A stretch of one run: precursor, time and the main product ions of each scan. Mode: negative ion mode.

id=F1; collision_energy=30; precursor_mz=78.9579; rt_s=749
M/Z	RA (%)
78.9122	1
78.9178	1
78.9580	100

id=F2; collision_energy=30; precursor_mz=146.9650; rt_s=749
M/Z	RA (%)
61.9872	100

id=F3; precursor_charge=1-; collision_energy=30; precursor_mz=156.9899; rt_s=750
M/Z	RA (%)
59.0128	100

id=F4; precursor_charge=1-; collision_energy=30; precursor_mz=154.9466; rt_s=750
M/Z	RA (%)
59.0127	100
154.9464	30

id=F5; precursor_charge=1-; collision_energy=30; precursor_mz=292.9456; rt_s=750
M/Z	RA (%)
232.9243	29
274.8807	100

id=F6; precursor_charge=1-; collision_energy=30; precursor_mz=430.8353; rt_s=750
M/Z	RA (%)
314.8734	4
412.8249	100

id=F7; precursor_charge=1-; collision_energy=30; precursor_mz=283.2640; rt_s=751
M/Z	RA (%)
201.0252	1
283.2642	100

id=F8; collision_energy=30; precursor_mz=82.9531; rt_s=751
M/Z	RA (%)
66.9581	4
82.9531	100

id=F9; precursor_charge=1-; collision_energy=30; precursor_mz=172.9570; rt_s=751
M/Z	RA (%)
154.9465	100
172.9571	13

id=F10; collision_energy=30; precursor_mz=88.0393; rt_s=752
M/Z	RA (%)
71.0127	1
88.0394	100

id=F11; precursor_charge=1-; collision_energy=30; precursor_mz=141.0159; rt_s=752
M/Z	RA (%)
52.7597	5
59.0127	100
65.7012	6
70.8190	6
76.6517	6
92.8676	5
95.4288	5

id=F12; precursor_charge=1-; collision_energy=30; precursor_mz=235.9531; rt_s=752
M/Z	RA (%)
61.9872	100
217.9094	6

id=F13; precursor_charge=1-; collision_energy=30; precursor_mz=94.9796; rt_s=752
M/Z	RA (%)
76.9690	100
94.9796	30

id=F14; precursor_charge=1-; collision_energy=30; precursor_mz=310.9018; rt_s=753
M/Z	RA (%)
274.8809	100
292.8915	54

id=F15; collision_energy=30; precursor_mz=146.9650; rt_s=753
M/Z	RA (%)
61.9872	100

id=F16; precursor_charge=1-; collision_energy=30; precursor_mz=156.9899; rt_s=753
M/Z	RA (%)
59.0127	100

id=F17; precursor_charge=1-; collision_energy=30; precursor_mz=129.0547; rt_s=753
M/Z	RA (%)
57.0335	100
85.8805	89
89.9220	93

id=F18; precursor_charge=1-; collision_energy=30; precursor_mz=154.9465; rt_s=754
M/Z	RA (%)
59.0127	100
154.9465	30

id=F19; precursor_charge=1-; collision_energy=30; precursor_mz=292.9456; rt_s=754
M/Z	RA (%)
232.9244	28
274.8808	100

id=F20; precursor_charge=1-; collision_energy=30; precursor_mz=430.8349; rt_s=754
M/Z	RA (%)
314.8734	4
412.8250	100

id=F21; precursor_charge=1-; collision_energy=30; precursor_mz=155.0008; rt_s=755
M/Z	RA (%)
59.0127	100
136.9358	3

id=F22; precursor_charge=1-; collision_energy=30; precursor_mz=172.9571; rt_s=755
M/Z	RA (%)
154.9465	100
172.9571	13

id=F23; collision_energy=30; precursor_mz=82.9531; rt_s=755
M/Z	RA (%)
66.9581	4
82.9531	100

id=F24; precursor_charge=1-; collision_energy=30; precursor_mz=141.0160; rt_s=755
M/Z	RA (%)
51.7944	4
52.3360	4
55.5128	4
57.4217	4
59.0127	100
59.3941	4
87.2317	4
88.5673	4
93.6452	5

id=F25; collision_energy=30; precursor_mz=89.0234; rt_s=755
M/Z	RA (%)
55.9158	1
71.0127	3
87.0078	2
89.0234	100

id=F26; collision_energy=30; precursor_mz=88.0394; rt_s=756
M/Z	RA (%)
51.0052	1
88.0393	100

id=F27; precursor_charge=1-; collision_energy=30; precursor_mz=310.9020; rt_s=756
M/Z	RA (%)
274.8808	100
292.8913	56

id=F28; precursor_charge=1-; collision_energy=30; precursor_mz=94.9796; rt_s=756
M/Z	RA (%)
76.9690	100
94.9796	28

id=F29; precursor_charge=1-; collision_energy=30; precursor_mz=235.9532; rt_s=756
M/Z	RA (%)
61.9873	100
217.9095	5

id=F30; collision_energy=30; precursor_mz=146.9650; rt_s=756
M/Z	RA (%)
61.9873	100

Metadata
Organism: Mus musculus
MS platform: Thermo Q Exactive HF-X Orbitrap
Study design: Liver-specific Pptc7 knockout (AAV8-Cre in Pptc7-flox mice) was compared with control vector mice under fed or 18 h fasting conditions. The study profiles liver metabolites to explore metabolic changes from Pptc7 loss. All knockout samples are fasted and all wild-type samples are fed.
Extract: acetonitrile/methanol/water 4/4/2
Treatment: fed (control)
Method: HILIC negative mode
Material: Liver
Genotype: wild type
Dataset: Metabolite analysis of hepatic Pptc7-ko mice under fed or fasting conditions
